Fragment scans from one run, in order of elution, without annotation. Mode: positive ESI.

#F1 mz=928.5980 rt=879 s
(734.569 24)
(184.073 100)
(125.000 8)
(86.097 15)

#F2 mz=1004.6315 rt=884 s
(811.603 7)
(810.600 30)
(184.073 100)
(125.000 10)
(86.097 17)

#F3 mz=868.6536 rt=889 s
(811.603 5)
(810.603 18)
(184.073 100)
(125.000 8)
(92.021 7)
(86.097 17)

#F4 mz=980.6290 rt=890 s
(787.603 5)
(786.600 28)
(184.073 100)
(125.000 9)
(86.097 15)

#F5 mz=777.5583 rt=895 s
(387.289 6)
(186.078 13)
(185.077 27)
(184.073 100)
(125.000 11)
(86.097 19)
(60.082 4)

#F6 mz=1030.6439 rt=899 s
(837.619 6)
(836.616 33)
(184.073 100)
(125.000 11)
(86.097 16)

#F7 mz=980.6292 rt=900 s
(787.603 5)
(786.600 29)
(184.073 100)
(125.000 9)
(86.097 16)

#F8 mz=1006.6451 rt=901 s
(813.619 5)
(812.616 30)
(184.073 100)
(125.000 10)
(86.097 16)

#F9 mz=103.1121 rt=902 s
(92.024 4)
(92.019 6)
(74.097 16)
(61.029 100)
(60.053 13)
(60.045 16)
(59.050 4)
(58.066 5)
(53.003 23)

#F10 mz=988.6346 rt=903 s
(795.609 5)
(794.605 29)
(184.073 100)
(125.000 10)
(86.097 17)

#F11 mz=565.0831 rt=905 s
(371.054 70)
(329.009 7)
(310.996 7)
(268.949 7)
(195.036 100)
(116.968 59)
(89.060 7)

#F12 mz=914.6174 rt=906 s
(720.590 25)
(184.073 100)
(125.000 7)
(86.097 14)

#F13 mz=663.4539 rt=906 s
(663.452 52)
(607.390 41)
(551.329 29)
(496.271 14)
(495.266 100)
(440.206 4)
(439.204 48)
(383.141 51)
(327.078 54)
(283.262 20)
(251.047 8)
(92.021 7)
(57.071 14)

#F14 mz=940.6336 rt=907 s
(747.609 4)
(746.606 22)
(184.073 100)
(125.000 8)
(86.097 15)

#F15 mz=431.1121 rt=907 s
(237.083 75)
(195.036 89)
(134.979 7)
(116.968 100)

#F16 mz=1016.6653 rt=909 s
(823.637 6)
(822.637 32)
(184.073 100)
(125.000 10)
(86.097 17)

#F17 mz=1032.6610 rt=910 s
(839.635 7)
(838.631 34)
(184.073 100)
(125.000 12)
(86.097 17)

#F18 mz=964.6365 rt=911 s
(771.611 6)
(770.605 28)
(184.073 100)
(125.000 9)
(86.097 16)

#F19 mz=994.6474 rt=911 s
(801.619 6)
(800.617 29)
(184.073 100)
(125.000 9)
(86.097 16)

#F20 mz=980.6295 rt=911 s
(787.605 5)
(786.600 29)
(184.073 100)
(125.000 9)
(86.097 15)

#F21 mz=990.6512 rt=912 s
(797.625 6)
(796.621 28)
(184.073 100)
(125.000 9)
(86.097 16)

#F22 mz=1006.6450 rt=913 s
(813.619 7)
(812.616 30)
(184.073 100)
(125.000 10)
(86.097 16)

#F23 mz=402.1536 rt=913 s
(402.152 18)
(375.150 10)
(374.147 100)
(267.074 6)
(262.083 4)
(257.087 8)
(241.095 18)
(229.094 5)
(216.063 4)
(212.069 11)
(200.068 5)
(173.021 10)
(108.081 5)
(105.070 5)
(92.020 11)
(83.061 15)
(70.053 14)

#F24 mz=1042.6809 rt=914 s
(849.655 7)
(848.652 30)
(184.073 100)
(125.000 11)
(86.097 18)

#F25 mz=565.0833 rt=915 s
(372.058 5)
(371.054 70)
(329.006 9)
(310.998 6)
(268.950 7)
(195.036 100)
(116.968 62)
(92.019 4)
(89.060 7)

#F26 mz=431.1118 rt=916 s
(237.083 80)
(195.036 98)
(152.989 5)
(134.978 7)
(116.968 100)

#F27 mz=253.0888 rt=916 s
(211.031 9)
(195.036 42)
(193.003 8)
(168.984 64)
(150.955 15)
(132.963 30)
(126.937 11)
(116.968 74)
(108.927 100)
(59.061 97)

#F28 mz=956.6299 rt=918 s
(763.604 5)
(762.600 26)
(184.073 100)
(125.000 9)
(86.097 15)

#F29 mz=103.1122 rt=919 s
(92.019 13)
(74.097 11)
(61.029 100)
(60.053 10)
(60.045 18)
(59.050 9)
(58.066 7)
(53.003 24)

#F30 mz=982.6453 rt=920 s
(789.619 4)
(788.616 26)
(184.073 100)
(125.000 9)
(86.097 16)

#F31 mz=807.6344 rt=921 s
(807.633 74)
(748.560 20)
(625.573 7)
(624.568 68)
(184.073 100)
(146.981 42)
(125.000 10)
(86.097 67)
(71.073 8)

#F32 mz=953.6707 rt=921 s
(759.637 16)
(184.073 100)
(125.000 9)
(86.097 15)

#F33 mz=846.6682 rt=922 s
(788.616 14)
(184.073 100)
(125.000 8)
(86.097 15)

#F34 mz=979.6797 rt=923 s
(785.653 17)
(184.073 100)
(125.000 9)
(86.097 16)

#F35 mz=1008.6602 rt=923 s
(814.631 20)
(813.676 5)
(185.077 8)
(184.073 100)
(125.000 9)
(86.097 15)

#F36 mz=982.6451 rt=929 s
(789.618 4)
(788.615 22)
(185.077 7)
(184.073 100)
(125.000 9)
(86.097 16)

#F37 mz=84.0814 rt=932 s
(84.081 29)
(56.043 6)
(55.055 100)
(53.003 15)

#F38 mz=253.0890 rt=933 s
(211.031 4)
(195.036 51)
(168.984 37)
(132.963 16)
(126.937 10)
(116.968 51)
(108.927 50)
(59.061 100)

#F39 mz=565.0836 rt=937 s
(372.056 4)
(371.054 70)
(329.007 9)
(310.996 5)
(268.950 7)
(195.036 100)
(116.968 59)

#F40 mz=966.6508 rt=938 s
(773.643 7)
(772.621 19)
(184.073 100)
(125.000 9)
(86.097 15)

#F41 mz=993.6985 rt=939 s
(799.667 17)
(184.073 100)
(125.000 9)
(86.097 15)

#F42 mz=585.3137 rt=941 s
(195.036 100)
(116.968 71)
(92.021 11)

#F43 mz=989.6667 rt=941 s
(796.634 25)
(795.633 100)
(794.607 9)
(737.559 4)
(736.559 23)
(613.574 10)
(612.569 61)
(264.268 12)
(184.073 16)
(146.982 30)
(86.097 28)

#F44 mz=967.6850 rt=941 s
(773.650 15)
(184.073 100)
(125.000 9)
(86.097 15)

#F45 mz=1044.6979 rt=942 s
(851.672 7)
(850.667 31)
(184.073 100)
(125.000 11)
(86.097 17)

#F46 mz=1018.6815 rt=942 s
(825.656 6)
(824.652 29)
(184.073 100)
(125.000 11)
(86.097 16)

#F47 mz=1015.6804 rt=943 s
(822.649 19)
(821.650 100)
(762.577 19)
(639.587 11)
(638.584 66)
(184.073 9)
(146.982 22)
(92.024 4)
(86.097 23)

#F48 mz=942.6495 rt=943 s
(749.624 5)
(748.621 23)
(184.073 100)
(125.000 7)
(86.097 14)

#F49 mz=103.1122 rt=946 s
(74.097 36)
(61.029 100)
(60.081 4)
(60.053 12)
(60.045 20)
(59.050 13)
(58.066 18)
(53.003 26)

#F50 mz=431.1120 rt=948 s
(237.083 75)
(195.036 100)
(134.979 8)
(116.968 98)

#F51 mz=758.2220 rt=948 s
(758.221 14)
(504.108 5)
(503.108 32)
(429.089 23)
(415.037 10)
(359.028 36)
(355.070 18)
(344.976 20)
(341.017 6)
(300.063 7)
(299.062 100)
(285.010 14)
(283.030 11)
(281.051 17)
(239.095 27)
(225.043 28)
(221.084 10)
(184.073 24)
(167.055 38)
(149.045 34)
(91.058 43)
(73.048 73)

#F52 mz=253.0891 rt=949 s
(195.036 44)
(193.003 4)
(168.984 38)
(132.963 16)
(126.937 9)
(116.968 48)
(108.927 52)
(59.061 100)

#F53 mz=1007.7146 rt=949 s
(813.685 16)
(184.073 100)
(125.000 9)
(86.097 15)

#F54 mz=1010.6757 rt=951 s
(816.651 12)
(815.691 9)
(186.078 5)
(185.077 14)
(184.073 100)
(125.000 10)
(86.097 16)

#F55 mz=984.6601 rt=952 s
(790.632 31)
(185.078 5)
(184.073 100)
(125.000 9)
(86.097 16)

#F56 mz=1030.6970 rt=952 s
(837.667 5)
(836.669 100)
(835.666 97)
(777.593 16)
(776.591 23)
(653.602 56)
(652.600 66)
(184.073 5)
(146.982 31)
(86.097 40)

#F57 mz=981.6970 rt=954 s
(787.668 17)
(184.073 100)
(125.000 9)
(86.097 13)

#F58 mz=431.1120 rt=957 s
(237.083 83)
(195.036 100)
(134.979 8)
(116.968 100)
(92.024 5)

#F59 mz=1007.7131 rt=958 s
(813.684 18)
(184.073 100)
(125.000 9)
(86.097 15)

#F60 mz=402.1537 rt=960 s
(402.152 16)
(375.151 5)
(374.147 100)
(374.103 4)
(257.089 6)
(241.095 16)
(216.063 11)
(212.069 6)
(198.053 5)
(188.069 6)
(173.021 11)
(105.070 5)
(92.023 6)
(83.061 10)
(70.053 16)

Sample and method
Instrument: Q-Exactive MS
Study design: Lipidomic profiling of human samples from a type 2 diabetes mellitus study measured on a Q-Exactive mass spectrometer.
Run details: run type: pooled QC
Title: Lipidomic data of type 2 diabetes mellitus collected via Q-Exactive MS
